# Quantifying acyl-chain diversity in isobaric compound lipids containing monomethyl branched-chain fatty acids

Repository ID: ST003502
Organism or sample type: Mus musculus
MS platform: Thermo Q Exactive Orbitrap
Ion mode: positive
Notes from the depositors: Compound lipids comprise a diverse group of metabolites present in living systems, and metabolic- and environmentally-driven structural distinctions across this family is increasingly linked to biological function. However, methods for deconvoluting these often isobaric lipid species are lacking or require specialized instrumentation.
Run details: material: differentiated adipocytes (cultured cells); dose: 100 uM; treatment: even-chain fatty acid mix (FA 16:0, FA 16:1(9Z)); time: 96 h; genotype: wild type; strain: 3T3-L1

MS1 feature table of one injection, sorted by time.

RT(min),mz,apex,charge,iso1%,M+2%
15.47,849.7719,6.5e5,-,-,-
15.47,261.1479,4.5e5,-,-,-
15.47,847.7563,3.7e5,-,-,-
15.51,850.7828,3.0e6,1,52,23
15.51,846.7528,2.0e6,1,61,-
15.51,818.7218,1.7e6,1,62,-
15.51,794.7213,1.4e6,1,57,-
15.51,792.7058,1.1e6,1,58,-
15.51,874.7842,9.5e5,1,64,-
15.51,836.7683,6.5e5,1,62,-
15.51,834.7525,6.3e5,1,47,-
15.51,864.7985,3.3e5,1,68,-
15.52,876.7992,1.4e6,1,66,-
15.52,280.1618,1.2e6,-,-,-
15.52,862.7840,3.4e5,1,70,-
15.56,822.7524,7.7e5,1,53,30
15.56,820.7370,7.6e5,1,63,-
15.56,848.7684,7.0e5,1,57,-
15.56,850.7835,6.2e5,-,-,-
15.58,391.2568,3.7e5,-,-,-
15.59,805.5486,9.8e5,-,-,-
15.63,848.7681,3.8e6,1,58,-
15.63,850.7826,3.0e6,1,51,23
15.63,846.7531,1.9e6,1,64,-
15.63,818.7218,1.7e6,1,61,-
15.63,876.7993,1.4e6,1,57,-
15.63,794.7211,1.4e6,1,53,-
15.63,792.7058,1.1e6,1,51,-
15.63,874.7840,9.5e5,1,63,-
15.63,688.4980,7.7e5,-,-,-
15.63,836.7679,5.6e5,1,66,-
15.63,834.7526,5.5e5,-,-,-
15.63,862.7841,4.2e5,-,-,-
15.63,808.7368,3.9e5,-,-,-
15.63,825.6929,3.4e5,1,63,-
15.67,371.3148,3.9e5,-,-,-
15.67,584.5391,4.1e5,1,43,-
15.69,823.7561,4.1e5,1,70,-
15.72,429.2394,3.1e6,1,28,-
15.72,422.3256,9.6e5,1,29,6
15.77,820.7372,3.3e6,1,52,-
15.77,822.7521,3.1e6,1,51,-
15.77,848.7682,2.6e6,1,59,-
15.77,850.7832,1.9e6,1,50,20
15.77,846.7527,1.3e6,1,59,-
15.77,818.7219,1.3e6,1,52,-
15.77,794.7213,8.9e5,1,52,-
15.77,876.7990,8.9e5,1,60,-
15.77,792.7061,7.1e5,1,49,-
15.77,874.7843,6.3e5,1,64,-
15.77,836.7681,4.2e5,1,66,-
15.77,834.7528,3.4e5,1,74,-
15.78,391.2626,3.3e5,-,-,-
15.83,820.7374,2.1e6,1,57,-
15.83,848.7685,2.1e6,1,53,-
15.83,822.7525,2.1e6,1,55,-
15.83,850.7833,1.5e6,1,59,29
15.83,846.7529,9.4e5,1,60,-
15.83,876.7998,8.4e5,1,53,-
15.83,818.7221,8.3e5,1,56,-
15.83,794.7218,6.2e5,1,43,-
15.83,874.7849,5.1e5,1,76,-
15.83,792.7062,4.7e5,1,60,-
15.83,878.8136,4.1e5,-,-,-
15.88,846.7528,3.8e6,1,60,-
15.88,818.7220,3.5e6,1,60,-
15.88,876.7991,3.0e6,1,55,-
15.88,794.7215,2.6e6,1,52,-
15.88,792.7061,2.0e6,1,58,-
15.88,874.7840,1.8e6,1,64,-
15.88,836.7678,1.2e6,1,55,-
15.88,796.7360,1.2e6,1,49,-
15.88,834.7530,1.0e6,1,57,-
15.88,808.7369,7.7e5,1,54,-
15.88,862.7838,7.1e5,1,62,-
15.88,864.7990,6.0e5,1,66,24
15.88,902.8156,5.5e5,1,58,-
15.88,766.6902,5.3e5,1,44,-
15.88,825.6928,5.2e5,1,56,-
15.88,549.4866,5.1e5,-,-,-
15.88,790.6910,5.0e5,-,-,-
15.88,904.8299,4.9e5,1,58,-
15.88,806.7222,4.9e5,1,63,-
15.88,827.7078,4.4e5,1,49,-
15.88,872.7685,4.3e5,1,49,-
15.88,810.7509,3.5e5,-,-,-
15.88,844.7372,3.4e5,1,81,-
15.88,551.5025,3.4e5,-,-,-
15.88,853.7237,3.3e5,1,78,-
15.91,822.7525,2.3e6,1,57,-
15.91,820.7377,2.3e6,1,58,-
15.91,850.7836,1.6e6,-,-,-
15.91,846.7534,9.9e5,1,58,-
15.91,818.7224,8.9e5,-,-,-
15.91,852.7948,4.1e5,-,-,-
15.97,850.7831,3.1e6,1,54,22
15.97,846.7531,1.9e6,1,60,-
15.97,818.7218,1.7e6,1,58,-
15.97,876.7992,1.6e6,1,52,-
15.97,794.7215,1.4e6,1,49,-
15.97,874.7841,9.7e5,1,64,-
15.97,792.7063,9.4e5,-,-,-
15.97,836.7682,7.0e5,-,-,-
15.97,796.7361,6.9e5,-,-,-
15.97,834.7528,5.9e5,-,-,-
15.97,862.7839,4.1e5,-,-,-
15.97,864.7992,4.0e5,-,-,-
15.97,808.7367,3.6e5,-,-,-
16.03,558.5236,4.7e5,-,-,-
16.06,820.7377,2.3e6,1,54,-
16.06,822.7527,2.2e6,1,56,-
16.06,848.7690,2.0e6,1,61,-
16.06,850.7835,1.5e6,1,51,24
16.06,846.7533,9.2e5,1,64,-
16.06,818.7223,8.1e5,1,51,-
16.06,876.7998,7.6e5,1,57,-
16.06,794.7216,6.1e5,-,-,-
16.06,874.7850,5.2e5,-,-,-
16.06,792.7063,4.9e5,-,-,-
16.07,368.4243,3.4e5,-,-,-
16.09,822.7525,3.0e6,1,50,-
16.09,820.7374,2.9e6,1,54,-
16.09,848.7686,2.6e6,1,59,-
16.09,850.7834,1.8e6,1,56,24
16.09,846.7529,1.2e6,1,53,-
16.09,818.7220,1.0e6,1,55,-
16.09,876.7992,9.1e5,1,59,-
16.09,794.7220,7.9e5,1,48,-
16.09,792.7065,5.9e5,1,54,-
16.09,874.7845,5.6e5,1,66,-
16.09,836.7685,4.3e5,1,57,-
16.09,796.7359,4.0e5,-,-,-
16.09,834.7530,3.6e5,1,51,-
16.14,822.7525,1.5e6,1,57,-
16.14,820.7375,1.4e6,1,60,-
16.14,848.7685,1.3e6,1,55,-
16.14,850.7833,1.0e6,1,57,25
16.14,846.7530,6.6e5,1,46,-
16.14,818.7218,5.4e5,-,-,-
16.14,876.7998,5.4e5,-,-,-
16.14,794.7217,4.0e5,-,-,-
16.14,874.7842,3.2e5,1,58,-
16.22,848.7685,3.9e6,1,58,-
16.22,850.7833,3.1e6,1,52,23
16.22,846.7532,1.7e6,1,63,-
16.22,818.7221,1.6e6,1,53,-
16.22,876.7997,1.5e6,1,58,-
16.22,794.7217,1.3e6,1,53,-
16.22,874.7843,9.2e5,1,65,-
16.22,792.7063,8.7e5,1,53,-
16.22,836.7688,6.5e5,1,47,-
16.22,796.7362,6.4e5,1,44,-
16.22,834.7530,5.3e5,1,53,-
16.22,862.7842,4.4e5,1,54,-
16.22,808.7371,4.0e5,1,54,-
16.22,864.7992,3.8e5,1,66,-
16.33,822.7529,1.6e6,1,51,-
16.33,820.7375,1.5e6,1,52,-
16.33,848.7688,1.3e6,1,60,-
16.33,850.7837,1.1e6,1,57,25
16.33,846.7535,6.0e5,1,58,-
16.33,876.8000,5.4e5,1,63,-
16.33,818.7222,4.6e5,1,56,-
16.33,794.7219,4.2e5,1,52,-
16.38,848.7690,1.1e6,-,-,-
16.38,818.7224,3.6e5,-,-,-
16.41,822.7528,2.1e6,1,47,-
16.41,820.7377,2.0e6,1,56,-
16.41,848.7689,1.8e6,1,57,-
16.41,850.7837,1.3e6,1,64,25
16.41,818.7224,6.5e5,1,66,-
16.41,794.7218,5.9e5,1,52,-
16.41,847.7569,5.2e5,-,-,-
16.41,877.8031,4.2e5,-,-,-
16.41,878.8134,3.9e5,1,48,-
16.41,776.2311,3.2e5,1,74,-
16.43,822.4809,5.3e5,1,50,18
16.43,219.1739,4.1e5,-,-,-
16.44,801.5517,9.7e5,1,55,-
16.44,846.7535,8.4e5,-,-,-
16.44,876.7998,7.6e5,-,-,-
16.44,829.5843,5.3e5,1,51,-
16.44,874.7845,4.5e5,-,-,-
16.44,825.7714,4.4e5,-,-,-
16.44,792.7066,4.4e5,1,52,-
16.58,822.7531,2.4e6,1,54,-
16.58,820.7378,2.2e6,1,55,-
16.58,848.7689,2.0e6,1,64,-
16.58,850.7839,1.8e6,1,49,23
16.58,846.7536,9.8e5,1,52,-
16.58,876.8001,9.2e5,1,55,-
16.58,818.7225,7.5e5,1,43,-
16.58,794.7218,6.1e5,1,57,-
16.58,874.7851,5.3e5,1,61,-
16.58,878.8144,4.8e5,1,45,-
16.58,792.7063,4.6e5,1,46,-
16.58,836.7683,3.6e5,1,52,-
16.62,450.3568,3.8e6,1,30,-
16.66,822.7527,3.8e6,1,55,-
16.66,820.7377,3.5e6,1,55,-
16.66,848.7688,3.2e6,1,61,-
16.66,850.7837,2.6e6,1,50,22
16.66,846.7533,1.5e6,1,61,-
16.66,876.7999,1.3e6,1,54,-
16.66,818.7223,1.1e6,1,61,-
16.66,794.7216,9.6e5,1,60,-
16.66,874.7848,7.7e5,1,66,-
16.66,792.7064,6.6e5,1,63,-
16.66,836.7689,5.3e5,1,55,-
16.66,796.7357,4.7e5,1,40,-
16.66,834.7530,4.3e5,1,60,-
16.66,864.7995,3.7e5,1,53,-
16.66,808.7370,3.4e5,1,54,-
16.66,825.6930,3.3e5,1,56,-
16.66,827.7081,3.3e5,1,55,-
16.66,862.7852,3.3e5,1,68,-
16.68,435.3212,1.2e6,-,-,-
16.70,338.3409,1.6e6,-,-,-
16.70,420.3183,3.2e5,-,-,-
16.71,441.2964,5.2e5,1,32,-
16.73,479.3917,1.5e6,1,18,4
16.73,419.3147,1.1e6,-,-,-
16.73,339.3445,4.1e5,-,-,-
16.73,360.3228,5.6e5,1,24,-
16.74,846.7535,3.5e5,-,-,-
16.77,820.7377,3.6e6,1,53,-
16.77,848.7687,3.3e6,1,55,-
16.77,850.7834,2.7e6,1,51,23
16.77,846.7537,1.6e6,1,59,-
16.77,876.7998,1.4e6,1,58,-
16.77,818.7224,1.2e6,1,58,-
16.77,794.7217,1.0e6,1,45,-
16.77,874.7851,8.1e5,1,60,-
16.77,878.8136,7.1e5,1,45,21
16.77,792.7065,6.5e5,1,65,-
16.77,836.7683,6.1e5,1,53,30
16.77,796.7359,5.0e5,-,-,-
16.77,834.7532,4.5e5,-,-,-
16.77,864.7992,3.8e5,1,50,-
16.77,827.7084,3.6e5,1,44,-
16.77,862.7844,3.6e5,-,-,-
16.77,825.6932,3.6e5,1,53,-
16.81,822.7529,1.9e6,1,56,-
16.81,820.7378,1.7e6,1,68,-
16.81,848.7690,1.7e6,1,54,-
16.81,850.7840,1.3e6,1,55,25
16.81,846.7535,8.0e5,1,59,-
16.81,876.8000,7.4e5,1,50,-
16.81,818.7223,6.0e5,1,63,-
16.81,874.7847,5.0e5,1,60,-
16.81,794.7216,4.6e5,1,53,-
16.81,792.7066,3.7e5,1,46,-
16.87,822.7534,8.8e5,1,51,-
16.87,848.7694,8.1e5,1,62,-
16.87,820.7378,7.7e5,1,65,-
16.87,850.7846,6.4e5,1,55,-
16.88,399.3461,3.2e5,-,-,-
16.91,824.7673,3.6e5,-,-,-
16.91,876.8003,3.3e5,-,-,-
16.94,822.7534,1.5e6,1,55,-
16.94,820.7380,1.5e6,1,47,-
16.94,848.7692,1.2e6,1,62,-
16.94,850.7843,1.0e6,1,51,-
16.94,846.7539,5.7e5,-,-,-
16.94,818.7228,5.0e5,1,57,-
16.94,876.8005,4.8e5,1,68,-
16.94,794.7223,4.2e5,1,56,-
16.94,874.7853,3.5e5,-,-,-
16.98,383.3307,3.2e5,1,30,-
16.98,433.3308,4.2e5,-,-,-
17.00,822.7530,2.5e6,1,50,-
17.00,820.7381,2.3e6,1,54,-
17.00,848.7692,2.2e6,1,58,-
17.00,850.7840,1.7e6,1,54,24
17.00,824.7673,1.1e6,1,47,12
17.00,846.7539,9.2e5,1,62,-
17.00,876.8001,9.0e5,1,58,-
17.00,818.7228,7.2e5,1,60,-
17.00,794.7221,6.2e5,1,54,-
17.00,874.7843,4.8e5,1,80,-
17.00,792.7068,3.8e5,1,56,-
17.00,836.7691,3.5e5,1,63,-
17.00,796.7368,3.2e5,1,55,-
17.14,820.7378,4.0e6,1,55,-
17.14,848.7687,3.7e6,1,58,-
17.14,850.7834,3.0e6,1,55,24
17.14,846.7534,1.8e6,1,58,-
17.14,876.7998,1.6e6,1,54,-
17.14,818.7225,1.4e6,1,52,-
17.14,794.7220,1.1e6,1,58,-
17.14,874.7844,9.6e5,1,70,-
17.14,878.8140,7.6e5,1,48,23
17.14,792.7067,7.4e5,-,-,-
17.14,836.7684,6.5e5,1,52,-
17.14,834.7537,5.2e5,-,-,-
17.14,808.7375,3.8e5,1,45,-
17.14,862.7841,3.5e5,1,73,-
17.14,864.7993,3.5e5,-,-,-
17.14,902.8158,3.4e5,1,55,-
17.16,822.7527,2.2e6,1,51,-
17.16,848.7687,1.9e6,1,56,-
17.16,820.7378,1.8e6,1,62,-
17.16,850.7838,1.6e6,1,52,23
17.16,824.7672,9.6e5,1,47,-
17.16,846.7535,7.5e5,1,62,-
17.16,876.8004,7.2e5,1,61,-
17.16,818.7226,7.0e5,-,-,-
17.16,794.7219,5.3e5,1,60,-
17.16,874.7844,4.9e5,1,60,-
17.16,792.7066,3.6e5,-,-,-
17.23,850.7839,6.5e5,1,57,28
17.23,846.7535,3.4e5,1,58,-
17.24,822.7531,9.1e5,1,52,-
17.24,848.7690,7.8e5,1,53,-
17.24,820.7378,7.5e5,1,58,-
17.24,876.8002,3.4e5,1,59,-
17.32,822.7533,1.0e6,1,54,-
17.32,820.7381,9.7e5,1,57,-
17.32,848.7692,9.3e5,1,57,-
17.32,850.7841,8.9e5,1,52,26
17.32,876.8004,4.8e5,1,57,-
17.32,846.7538,4.5e5,1,58,-
17.32,818.7224,3.7e5,1,54,-
17.32,878.8136,3.4e5,1,47,-
17.40,822.7530,1.6e6,1,53,-
17.40,820.7379,1.4e6,1,59,-
17.40,848.7690,1.3e6,1,62,-
17.40,850.7839,1.1e6,1,58,23
17.40,846.7534,5.9e5,1,63,-
17.40,876.8001,5.6e5,1,54,-
17.40,818.7224,4.5e5,1,65,-
17.40,794.7222,4.2e5,1,58,-
17.40,874.7854,3.7e5,1,66,-
17.40,878.8138,3.3e5,1,49,20
17.47,850.2500,3.7e5,-,-,-
17.49,383.3304,1.2e6,1,30,4
17.49,846.7539,3.7e5,1,60,-
17.49,752.5213,3.2e5,1,51,-
17.56,822.7533,1.5e6,1,48,-
17.56,820.7379,1.4e6,1,52,-
17.56,848.7692,1.3e6,1,61,-
17.56,850.7842,1.1e6,1,49,23
17.56,824.7670,6.3e5,1,48,-
17.56,846.7536,5.7e5,1,63,-
17.56,876.8001,5.7e5,1,53,-
17.56,818.7222,5.1e5,1,53,-
17.56,794.7221,4.3e5,-,-,-
17.59,822.7532,2.8e6,1,55,-
17.59,820.7381,2.7e6,1,56,-
17.59,848.7691,2.6e6,1,60,-
17.59,850.7838,2.1e6,1,57,23
17.59,846.7542,1.1e6,1,58,-
17.59,876.8005,1.1e6,1,68,-
17.59,818.7224,8.8e5,1,48,-
17.59,794.7222,7.7e5,1,52,-
17.59,874.7849,6.5e5,1,72,-
17.59,836.7691,4.8e5,1,48,-
17.59,792.7068,4.6e5,1,56,-
17.59,796.7366,3.5e5,1,51,-
17.59,834.7535,3.4e5,-,-,-
17.59,862.7848,3.3e5,1,60,-
17.61,687.5428,3.9e5,1,45,-
17.62,800.5194,7.3e5,1,51,-
17.63,729.5251,3.9e5,1,28,-
17.64,728.5217,8.9e5,-,-,-
17.69,822.7534,6.1e5,-,-,-
17.72,716.5218,1.0e6,1,41,11
17.75,780.5401,1.0e6,1,46,-
17.79,448.3495,1.3e6,-,-,-
17.79,717.5535,8.7e5,1,47,12
17.81,822.7531,1.6e6,1,52,-
17.81,820.7381,1.3e6,1,54,-
17.81,848.7690,1.2e6,1,63,-
17.81,850.7840,1.1e6,1,56,24
17.81,846.7538,5.9e5,1,61,-
17.81,876.7999,5.2e5,1,62,-
17.81,818.7229,5.0e5,1,50,-
17.81,794.7217,4.5e5,1,49,-
17.81,874.7852,3.8e5,1,53,-
17.82,472.4353,1.8e6,1,33,6
17.83,427.3776,3.0e6,1,28,5
17.83,444.4039,4.5e5,1,25,-
17.83,449.3597,1.0e6,-,-,-
17.83,315.2524,4.5e5,1,21,-
17.83,859.6052,4.2e5,1,60,-
17.86,520.4353,4.2e5,-,-,-
17.87,469.3281,1.7e6,1,29,5
17.88,848.7689,5.1e5,1,62,-
17.88,547.4715,5.1e5,-,-,-
17.88,850.7839,4.5e5,1,58,-
17.89,822.7533,5.8e5,1,55,-
17.89,820.7378,5.8e5,1,64,-
17.91,492.4039,4.0e6,-,-,-
17.91,758.4723,9.1e5,1,49,12
17.92,780.4542,4.6e5,1,48,-
17.93,736.4903,3.3e6,1,45,12
17.93,822.7531,1.5e6,1,56,-
17.93,493.4072,1.3e6,-,-,-
17.93,820.7378,1.3e6,1,64,-
17.93,848.7691,1.3e6,1,54,-
